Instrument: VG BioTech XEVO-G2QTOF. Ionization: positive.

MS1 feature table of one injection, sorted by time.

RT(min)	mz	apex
0.72	269.947	6.0e2
0.72	218.983	1.0e3
0.72	314.954	6.0e2
0.72	141.956	4.0e2
0.72	220.987	4.3e2
0.73	269.952	9.8e2
0.73	106.004	4.8e2
0.73	638.900	6.1e2
0.73	383.934	1.1e3
0.73	296.943	7.0e2
0.73	526.902	6.0e2
0.73	265.015	5.9e2
0.73	524.905	4.2e2
0.73	410.925	1.0e3
0.73	203.974	9.8e2
0.73	68.982	7.0e2
0.73	88.989	6.2e2
0.73	149.949	4.4e2
0.73	82.538	4.3e2
0.73	134.997	8.4e2
0.73	641.883	7.2e2
0.73	73.532	7.0e2
0.73	116.984	6.6e2
0.73	638.875	6.3e2
0.73	385.931	5.5e2
0.73	243.003	4.3e2
0.73	219.985	4.2e2
0.74	133.999	9.8e2
0.74	640.870	8.5e2
0.74	639.889	7.5e2
0.74	82.014	4.8e2
0.74	115.989	7.5e2
0.74	231.923	5.1e2
0.74	158.013	4.5e2
0.74	496.911	4.4e2
0.74	287.963	4.3e2
0.74	269.949	1.2e3
0.74	286.959	9.4e2
0.74	116.988	5.6e2
0.74	642.889	5.4e2
0.74	525.906	4.5e2
0.74	640.887	1.1e3
0.74	383.929	1.1e3
0.74	157.016	4.6e2
0.74	412.926	6.7e2
0.74	386.929	5.6e2
0.74	107.001	4.5e2
0.74	639.900	4.5e2
0.74	140.961	4.2e2
0.74	385.940	4.2e2
0.75	270.953	7.6e2
0.75	134.993	5.9e2
0.75	184.968	5.8e2
0.75	641.890	7.8e2
0.75	242.004	7.2e2
0.75	82.536	5.2e2
0.75	314.951	5.1e2
0.75	204.967	4.1e2
0.75	639.882	7.6e2
0.75	383.939	5.4e2
0.75	314.957	4.2e2
0.75	242.000	8.4e2
0.75	203.972	8.1e2
0.75	296.947	4.7e2
0.75	149.952	4.7e2
0.75	354.933	4.5e2
0.76	186.957	4.6e2
0.76	384.929	9.1e2
0.76	94.045	9.0e2
0.76	87.994	5.9e2
0.76	270.939	5.4e2
0.76	640.899	5.4e2
0.76	286.963	4.9e2
0.76	88.991	6.1e2
0.76	410.940	5.0e2
0.76	296.943	4.3e2
0.77	203.977	6.4e2
0.77	242.002	5.4e2
0.77	268.948	1.3e3
0.77	286.955	4.6e2
0.77	383.931	4.9e2
0.78	436.857	4.9e2
0.78	350.887	1.1e3
0.78	522.814	4.0e2
0.78	520.814	7.9e2
0.79	324.867	9.7e2
0.79	656.713	8.4e2
0.79	406.834	6.5e2
0.79	658.712	7.7e2
0.79	404.821	9.6e2
0.79	740.677	5.1e2
0.80	572.752	9.1e2
0.80	406.824	6.4e2
0.80	796.604	4.1e2
0.80	794.610	8.5e2
0.80	546.743	5.8e2
0.80	656.716	4.9e2
0.80	1218.411	4.4e2
0.81	878.572	1.2e3
0.81	922.547	5.2e2
0.81	1258.423	4.8e2
0.81	1005.522	1.0e3
0.81	1090.496	7.7e2
0.81	966.542	7.3e2
0.81	1007.525	6.0e2
0.81	1047.491	1.2e3
0.81	1468.307	9.8e2
0.81	881.571	4.5e2
0.81	1133.446	4.4e2
0.81	1300.397	9.7e2
0.81	922.565	7.9e2
0.81	1214.421	7.9e2
0.81	1091.483	6.8e2
0.81	1257.411	6.1e2
0.81	1047.530	4.6e2
0.81	1173.445	9.3e2
0.81	1300.376	9.0e2
0.81	293.846	6.0e2
0.81	1004.526	6.0e2
0.81	1130.483	5.2e2
0.81	1298.397	4.6e2
0.81	1089.984	4.3e2
0.81	1006.501	4.1e2
0.82	207.890	1.1e3
0.82	376.809	9.4e2
0.82	1089.480	8.4e2
0.82	1050.482	8.1e2
0.82	1299.379	5.9e2
0.82	1176.431	5.5e2
0.82	879.596	4.3e2
0.82	714.652	4.3e2
0.82	1261.398	4.1e2
0.82	1130.454	1.1e3
0.82	1006.519	9.3e2
0.82	921.561	9.2e2
0.82	1384.343	9.2e2
0.82	1090.468	7.6e2
0.82	630.688	4.5e2
0.82	1382.353	4.5e2
0.82	1047.508	1.0e3
0.82	882.575	9.3e2
0.82	882.563	6.8e2
0.82	1052.459	4.9e2
0.82	712.651	1.1e3
0.82	1136.438	9.9e2
0.82	962.558	8.7e2
0.82	464.724	7.0e2
0.82	923.556	5.8e2
0.82	1304.368	5.1e2
0.82	1008.479	4.7e2
0.82	1303.397	4.1e2
0.83	796.618	1.1e3
0.83	1216.410	8.0e2
0.83	1386.344	6.0e2
0.83	1174.429	5.8e2
0.83	459.783	4.8e2
0.83	462.768	1.1e3
0.83	880.589	1.0e3
0.83	966.524	7.8e2
0.83	1054.478	6.9e2
0.83	802.564	6.1e2
0.83	1220.388	5.0e2
0.83	1135.431	4.3e2
0.83	1262.371	4.2e2
0.83	921.536	4.2e2
0.83	884.547	9.1e2
0.83	1390.306	6.2e2
0.83	1054.453	5.9e2
0.83	1260.392	5.1e2
0.83	214.835	4.7e2
0.83	798.625	4.1e2
0.83	716.630	9.5e2
0.83	800.571	7.5e2
0.83	1138.421	6.5e2
0.83	1303.366	5.0e2
0.83	878.596	4.3e2
0.83	1220.366	4.1e2
0.83	466.728	1.0e3
0.83	634.664	6.7e2
0.83	1052.473	6.0e2
0.83	1048.517	4.7e2
0.83	802.593	4.7e2
0.83	962.527	4.6e2
0.83	632.681	4.2e2
0.84	718.611	1.2e3
0.84	550.692	9.0e2
0.84	265.919	5.8e2
0.84	1222.377	4.8e2
0.84	968.497	4.7e2
0.84	249.042	4.1e2
0.84	634.654	1.2e3
0.84	349.889	9.0e2
0.84	550.686	7.2e2
0.84	802.573	6.9e2
0.84	211.085	9.5e2
0.84	298.802	6.8e2
0.84	418.733	5.8e2
0.84	265.927	5.4e2
0.84	532.702	9.6e2
0.84	382.087	6.8e2
0.84	450.739	4.1e2
0.84	331.875	7.9e2
0.84	448.742	7.1e2
0.84	333.891	4.6e2
0.84	708.588	4.1e2
0.84	282.817	9.4e2
0.84	534.701	7.9e2
0.84	183.959	7.4e2
0.84	470.689	5.5e2
0.85	247.913	7.7e2
0.85	370.744	6.2e2
0.85	249.040	5.4e2
0.85	165.966	1.0e3
0.85	208.973	7.6e2
0.85	386.739	6.7e2
0.85	195.977	6.6e2
0.85	286.779	8.6e2
0.85	410.987	6.2e2
0.85	386.727	1.1e3
0.85	114.893	8.8e2
0.85	209.956	7.5e2
0.86	350.776	7.4e2
0.86	223.971	6.6e2
0.86	261.927	5.9e2
0.86	397.854	4.6e2
0.86	484.696	1.1e3
0.86	336.950	6.0e2
0.86	620.642	5.2e2
0.86	105.112	4.6e2
0.86	310.811	1.1e3
0.86	286.139	8.2e2
0.86	116.034	5.5e2
0.86	106.049	5.0e2
0.86	336.958	4.6e2
0.86	622.632	4.6e2
0.86	373.039	4.0e2
0.86	310.827	9.0e2
0.86	176.894	4.5e2
0.86	176.883	4.1e2
0.86	517.002	4.0e2
0.87	298.994	1.0e3
0.87	120.065	9.9e2
0.87	335.076	9.1e2
0.87	181.071	1.1e3
0.87	163.064	4.4e2
0.88	85.031	4.6e2
0.88	221.043	5.1e2
0.88	109.028	9.4e2
0.88	81.034	4.6e2
0.88	357.026	4.1e2
0.89	174.895	7.8e2
0.89	324.012	6.9e2
0.89	220.029	4.2e2
0.89	147.076	8.1e2
0.89	143.081	4.3e2
0.90	324.015	5.6e2
0.90	118.086	1.1e3
0.90	564.214	5.7e2
0.90	335.077	7.0e2
0.90	173.021	9.0e2
0.91	429.936	5.9e2
0.91	233.982	4.9e2
0.91	305.969	6.0e2
0.91	130.966	5.0e2
0.91	331.957	6.1e2
0.92	259.904	4.0e2
0.92	456.124	4.8e2
0.92	255.109	4.4e2
0.92	128.951	4.9e2
0.92	263.019	7.5e2
0.92	293.064	4.7e2
0.92	323.073	1.2e3
0.92	203.049	6.9e2
0.92	286.094	6.8e2
0.93	187.001	8.6e2
0.93	173.023	7.7e2
0.93	429.941	7.1e2
0.93	306.004	6.4e2
0.93	591.993	5.5e2
0.93	147.066	1.2e3
0.93	458.191	1.0e3
0.93	495.009	5.6e2
0.93	139.039	1.2e3
0.93	204.087	7.7e2
0.93	836.136	6.8e2
0.93	153.076	6.2e2
0.93	140.996	4.2e2
0.93	111.044	1.1e3
0.93	783.219	7.4e2
0.93	335.075	6.5e2
0.93	545.134	5.6e2
0.93	476.163	5.2e2
0.93	361.141	4.7e2
0.93	723.197	9.2e2
0.93	294.002	8.5e2
0.94	109.028	1.2e3
0.94	739.167	7.5e2
0.94	95.049	6.1e2
0.94	837.135	1.1e3
0.94	414.049	9.3e2
0.94	124.040	8.9e2
0.94	128.042	6.4e2
0.94	441.104	1.1e3
0.94	99.044	1.0e3
0.94	705.200	5.5e2
0.94	544.157	4.7e2
0.94	271.087	4.4e2
0.94	69.034	1.2e3
0.94	836.121	7.1e2
0.94	397.037	6.7e2
0.94	247.055	6.7e2
0.94	370.086	6.2e2
0.94	545.148	5.7e2
0.95	441.100	1.2e3
0.95	289.094	1.0e3
0.95	408.152	7.8e2
0.95	458.186	4.8e2
0.95	525.176	4.3e2
0.95	344.123	4.6e2
0.95	363.074	4.0e2
0.95	95.013	8.9e2
0.95	443.158	6.8e2
0.95	306.008	5.0e2
0.95	525.168	4.5e2
0.95	558.100	1.1e3
0.95	326.113	6.0e2
0.95	225.020	5.9e2
0.95	576.100	1.3e3
0.95	558.084	7.4e2
0.95	115.039	6.7e2
0.95	175.110	5.8e2
0.95	150.076	4.7e2
0.95	138.059	4.5e2
0.95	544.145	9.4e2
0.95	525.196	6.2e2
0.95	174.111	4.6e2
0.95	444.184	4.5e2
0.96	705.182	6.6e2
0.96	346.134	4.6e2
0.96	307.100	4.4e2
0.96	712.202	6.8e2
0.96	397.042	5.6e2
0.96	124.038	5.8e2
0.96	229.153	5.0e2
0.96	545.126	4.0e2
0.96	444.172	7.5e2
0.96	294.004	7.3e2
0.96	162.020	6.2e2
0.96	114.055	5.0e2
0.96	172.093	4.6e2
0.96	424.147	9.2e2
0.96	307.088	8.1e2
0.96	427.167	4.5e2
0.97	712.211	5.2e2
0.97	370.079	5.2e2
0.97	271.081	4.6e2
0.97	494.016	4.5e2
0.97	723.198	7.3e2
0.97	739.152	7.2e2
0.97	335.071	5.9e2
0.97	271.086	4.7e2
0.97	559.091	4.6e2
0.97	337.089	4.4e2
0.97	162.022	9.2e2
0.97	130.087	6.3e2
0.97	174.076	5.7e2
0.97	426.171	8.7e2
0.97	837.111	6.1e2
0.97	307.106	5.2e2
0.97	783.225	4.9e2
0.97	247.057	4.4e2
0.98	414.043	7.4e2
0.98	381.184	5.2e2
0.98	72.081	9.2e2
0.98	225.016	5.5e2
0.98	664.119	5.5e2
0.98	109.031	4.9e2
0.98	160.106	1.0e3
0.98	525.188	4.4e2
0.99	233.059	1.1e3
0.99	379.170	5.6e2
0.99	517.008	4.3e2
0.99	142.086	9.1e2
0.99	228.124	8.0e2
0.99	650.214	6.2e2
0.99	335.076	6.0e2
0.99	69.036	4.3e2
0.99	263.019	4.7e2
0.99	129.057	4.0e2
0.99	300.050	7.7e2
0.99	543.145	4.3e2
1.00	300.046	5.9e2
1.00	193.069	4.6e2
1.00	738.149	5.9e2
1.00	426.162	5.9e2
1.00	405.011	5.8e2
1.00	346.049	5.2e2
1.00	307.086	4.0e2
1.01	397.047	4.4e2
1.01	172.060	5.1e2
